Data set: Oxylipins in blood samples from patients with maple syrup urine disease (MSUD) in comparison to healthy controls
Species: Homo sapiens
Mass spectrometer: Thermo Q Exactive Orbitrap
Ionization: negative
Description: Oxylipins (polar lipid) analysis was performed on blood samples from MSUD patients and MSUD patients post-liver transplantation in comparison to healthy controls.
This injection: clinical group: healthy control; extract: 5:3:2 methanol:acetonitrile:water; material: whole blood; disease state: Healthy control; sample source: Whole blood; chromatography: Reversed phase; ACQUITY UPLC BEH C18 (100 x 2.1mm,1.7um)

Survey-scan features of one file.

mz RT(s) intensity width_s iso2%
255.100 24 6.9e4 9 -
226.073 24 6.8e4 7 -
257.115 24 6.5e4 9 -
253.094 24 6.4e4 5 -
233.068 24 6.3e4 6 -
250.095 24 6.2e4 6 -
276.110 24 5.8e4 4 -
220.072 24 5.5e4 3 -
165.030 24 5.4e4 3 -
239.078 24 5.3e4 3 -
133.051 24 4.7e5 22 -
160.051 24 4.0e5 16 -
181.072 24 1.3e5 16 -
223.083 24 1.3e5 12 -
156.056 24 1.1e5 18 -
139.061 24 1.0e5 19 -
226.083 24 9.1e4 24 -
213.078 24 7.9e4 11 -
217.083 24 7.1e4 12 -
171.040 24 6.9e4 9 -
131.045 24 6.6e4 9 -
186.067 24 6.6e4 10 -
279.110 24 5.9e4 8 -
128.009 24 5.8e4 15 -
125.054 24 5.5e4 2 -
192.041 24 5.3e4 3 -
179.045 24 5.1e4 3 -
171.067 25 4.4e5 25 -
177.077 25 4.0e5 23 -
231.089 25 1.3e5 13 -
115.029 25 1.1e5 15 -
183.067 25 8.6e4 11 -
178.073 25 8.1e4 11 -
243.100 25 8.0e4 11 -
210.078 25 7.4e4 10 -
189.041 25 7.1e4 10 -
229.084 25 7.0e4 12 -
308.916 25 5.6e4 5 -
236.079 25 5.5e4 6 -
239.060 25 5.1e4 5 -
202.073 25 2.9e5 15 -
188.057 25 1.3e5 14 -
228.089 25 1.3e5 16 -
164.065 25 1.1e5 13 -
258.100 25 7.6e4 10 -
149.082 25 6.5e4 8 -
259.095 25 6.3e4 7 -
123.030 25 6.1e4 6 -
190.888 25 6.1e4 3 -
190.928 25 5.6e4 2 -
188.046 25 5.4e4 5 -
236.878 25 5.1e4 3 -
135.044 25 5.0e4 2 -
184.062 26 8.7e4 14 -
242.105 26 8.5e4 14 -
131.043 26 7.0e4 10 -
100.932 26 5.5e4 3 -
188.093 26 5.3e4 2 -
154.927 26 5.1e4 8 -
212.067 26 7.3e4 9 -
115.050 27 7.2e4 26 -
117.029 27 6.9e4 12 -
145.024 27 6.0e4 6 -
427.026 27 5.8e4 5 -
146.982 27 5.2e4 4 -
192.088 27 5.2e4 3 -
190.061 27 1.7e5 16 -
133.059 27 1.0e5 14 -
154.025 27 5.9e4 10 -
144.922 27 5.4e4 6 -
329.901 27 5.1e4 3 -
119.034 28 4.7e5 15 -
137.046 28 2.6e5 15 -
233.104 28 2.0e5 29 -
172.062 28 1.8e5 19 -
198.078 28 1.5e5 17 -
147.030 28 1.2e5 15 -
245.104 28 1.1e5 22 -
104.024 28 1.0e5 17 -
185.056 28 9.6e4 19 -
211.083 28 9.0e4 9 -
106.043 28 6.9e4 2 -
275.115 28 6.8e4 11 -
239.115 28 6.7e4 9 -
225.089 28 6.7e4 13 -
128.045 28 6.4e4 5 -
145.040 28 5.9e4 6 -
238.083 28 5.8e4 2 -
262.131 28 5.8e4 5 -
231.099 28 5.7e4 4 -
278.126 28 5.5e4 3 -
248.104 28 5.1e4 3 -
222.088 28 3.0e5 32 -
200.067 28 8.5e4 11 -
122.043 28 6.7e4 11 -
265.131 28 6.5e4 5 -
225.099 28 6.4e4 9 -
123.901 28 5.3e4 4 -
267.110 28 5.2e4 4 -
100.039 28 5.1e4 2 -
103.014 29 8.5e4 20 -
124.014 29 8.2e4 10 -
156.915 29 6.2e4 7 -
150.055 29 5.4e4 3 -
196.072 29 1.9e5 22 -
118.050 29 5.1e4 6 -
159.077 30 6.1e4 5 -
200.880 30 6.7e4 15 -
154.897 30 7.4e4 7 -
154.905 31 1.1e5 1 -
332.927 31 2.9e5 4 -
217.962 31 1.5e5 5 -
142.982 31 1.4e5 4 -
210.950 31 1.4e5 4 -
208.952 31 1.3e5 4 -
275.906 31 1.3e5 3 -
201.984 31 1.2e5 3 -
246.886 31 1.1e5 4 -
208.960 31 1.1e5 3 -
188.988 31 9.5e4 2 -
136.939 31 4.8e5 4 -
156.998 31 3.2e5 4 -
206.955 31 2.7e5 5 -
210.940 31 2.5e5 5 -
171.014 31 2.4e5 4 -
237.099 31 2.3e5 28 -
270.980 31 2.2e5 4 -
217.020 31 2.1e5 4 -
155.978 31 2.1e5 5 -
294.902 31 1.9e5 3 -
278.925 31 1.3e5 3 -
316.986 31 1.3e5 3 -
421.888 31 1.0e5 2 -
284.995 31 9.8e4 3 -
230.909 31 9.7e4 2 -
256.964 31 9.3e4 2 -
227.966 31 8.3e4 1 -
307.907 32 3.7e5 4 -
408.875 32 3.3e5 4 -
306.910 32 2.9e5 4 -
322.942 32 2.6e5 4 -
203.004 32 2.6e5 5 -
358.945 32 2.3e5 3 -
320.936 32 2.3e5 4 -
474.922 32 1.9e5 3 -
247.120 32 1.7e5 30 -
220.971 32 1.5e5 5 -
473.926 32 1.5e5 3 -
236.948 32 1.1e5 4 -
256.130 32 1.0e5 10 -
269.960 32 9.8e4 3 -
400.902 32 8.3e4 1 -
303.947 32 2.3e5 4 -
417.928 32 2.1e5 3 -
294.885 32 2.1e5 4 -
266.925 32 1.7e5 4 -
436.867 32 1.6e5 4 -
139.983 32 1.4e5 4 -
348.940 32 1.3e5 3 -
152.917 32 1.1e5 5 -
256.120 32 8.1e4 26 -
310.871 32 3.4e5 4 -
232.998 32 3.2e5 5 -
348.905 32 2.0e5 4 -
222.932 32 1.5e5 5 -
394.884 32 1.5e5 3 -
236.932 32 1.1e5 3 -
279.909 32 1.0e5 2 -
327.947 32 9.8e4 2 -
150.953 32 9.4e4 4 -
308.907 33 4.3e5 4 -
176.951 33 2.1e5 5 -
102.987 33 1.9e5 5 -
286.957 33 1.8e5 3 -
189.007 33 1.6e5 5 -
116.985 33 1.5e5 4 -
446.943 33 1.1e5 3 -
161.978 33 1.1e5 4 -
350.929 33 1.1e5 3 -
400.938 33 9.7e4 3 -
334.925 33 9.7e4 3 -
422.887 33 3.0e5 4 -
554.809 33 1.9e5 2 -
437.865 33 1.8e5 4 -
374.922 33 1.6e5 3 -
131.986 33 1.2e5 5 -
523.852 33 1.1e5 2 -
259.120 33 8.5e4 28 -
514.918 33 8.4e4 2 -
440.828 33 7.3e4 1 -
603.885 33 1.5e5 2 -
376.909 33 1.0e5 3 -
488.903 34 4.8e5 3 51
618.861 34 4.6e5 3 54
500.920 34 4.0e5 3 -
662.833 34 3.9e5 3 -
260.942 34 3.5e5 4 -
564.830 34 3.0e5 2 -
646.855 34 3.0e5 3 -
634.838 34 2.9e5 3 -
